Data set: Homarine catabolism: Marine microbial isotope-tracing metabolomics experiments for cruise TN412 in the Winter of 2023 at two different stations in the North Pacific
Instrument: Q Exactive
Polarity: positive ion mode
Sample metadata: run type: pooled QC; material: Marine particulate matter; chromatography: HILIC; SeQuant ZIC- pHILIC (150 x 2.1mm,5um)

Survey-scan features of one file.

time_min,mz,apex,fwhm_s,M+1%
12.52,61.040,2.9e5,29,-
12.55,94.046,5.6e5,6,-
12.57,211.056,3.7e5,11,-
12.58,130.050,4.2e6,11,7
12.58,149.058,1.2e6,11,11
12.58,234.077,5.4e5,15,10
12.58,246.156,3.9e5,10,10
12.60,148.060,2.0e7,11,7
12.60,84.045,3.3e6,11,6
12.60,153.077,1.1e6,11,-
12.60,154.074,1.0e6,10,-
12.60,102.055,8.9e5,10,9
12.61,114.092,4.5e5,19,-
12.66,176.103,6.1e5,8,6
12.66,285.145,3.0e5,13,33
12.67,159.077,4.1e5,10,8
12.69,336.096,1.3e6,10,10
12.74,139.018,1.1e6,24,-
12.74,62.061,5.1e5,25,-
12.74,122.007,3.6e5,103,-
12.74,75.056,3.4e5,41,-
12.77,184.073,2.3e6,16,6
12.77,162.076,4.3e5,9,7
12.86,134.045,5.9e5,11,6
12.94,114.092,4.9e5,30,-
13.20,104.071,5.9e5,14,-
13.33,82.014,1.0e6,216,-
13.33,100.025,7.7e5,65,2
13.33,122.007,5.8e5,107,14
13.33,75.056,3.3e5,19,-
13.33,128.954,3.3e5,6,-
13.33,61.040,3.2e5,35,-
13.34,104.071,5.5e5,9,-
13.36,104.107,1.4e6,29,7
13.42,114.092,5.0e5,16,-
13.47,75.056,3.2e5,23,-
13.86,165.067,3.7e5,92,-
13.93,62.061,5.7e5,109,-
14.09,92.037,3.6e5,54,-
14.14,139.018,1.1e6,120,-
14.18,124.041,1.2e6,217,-
14.20,97.992,1.2e6,217,-
14.52,164.067,3.4e6,144,4
14.52,141.051,1.8e6,213,-
14.52,181.031,6.7e5,133,-
14.79,100.025,5.6e5,53,-
14.79,104.071,4.1e5,17,-
14.88,276.196,4.9e5,687,-
14.96,391.959,8.2e5,21,18
14.96,114.092,5.3e5,88,-
14.96,292.942,3.8e5,23,-
14.96,317.991,3.7e5,23,-
14.96,260.001,3.7e5,31,-
14.97,133.028,1.1e7,16,0
14.97,248.022,5.2e6,13,-
14.97,363.016,2.0e6,12,-
14.97,244.024,1.7e6,32,-
14.97,465.926,1.7e6,17,17
14.97,593.004,1.6e6,11,12
14.97,230.995,1.6e6,16,-
14.97,478.010,1.5e6,12,6
14.97,276.965,1.2e6,22,14
14.97,707.998,1.1e6,11,19
14.97,580.920,6.4e5,16,18
14.97,695.914,5.6e5,13,24
14.97,822.992,5.5e5,12,26
14.97,250.018,5.1e5,16,-
14.97,204.995,3.2e5,32,-
14.97,246.021,3.2e5,30,-
14.97,137.983,3.1e5,24,-
14.99,350.932,6.9e5,20,-
14.99,366.910,3.2e5,19,-
15.02,218.975,4.7e5,31,-
15.02,265.004,4.3e5,71,-
15.02,368.943,3.1e5,19,16
15.02,294.975,3.1e5,22,14
15.05,94.046,9.4e5,527,-
15.16,202.997,2.2e6,32,-
15.17,250.988,6.8e6,279,-
15.17,221.008,7.4e5,32,-
15.17,268.014,4.6e5,362,-
15.17,92.037,3.3e5,37,8
15.31,83.061,8.0e5,252,-
15.38,61.040,3.0e5,42,-
15.63,92.037,3.3e5,13,-
15.77,104.071,3.5e5,43,-
15.79,62.061,3.0e5,17,-
15.95,62.061,3.3e5,12,-
16.25,62.061,2.9e5,10,-
16.26,104.071,3.6e5,73,-
16.36,143.049,3.3e5,100,-
16.58,166.065,4.9e5,146,-
16.67,61.040,3.2e5,51,-
16.83,139.018,1.2e6,429,-
17.25,181.031,7.0e5,528,-
17.31,104.071,3.4e5,23,-
17.36,75.056,3.6e5,74,-
17.72,104.071,3.6e5,67,-
17.87,367.094,6.2e5,117,-
19.00,104.071,3.6e5,35,-
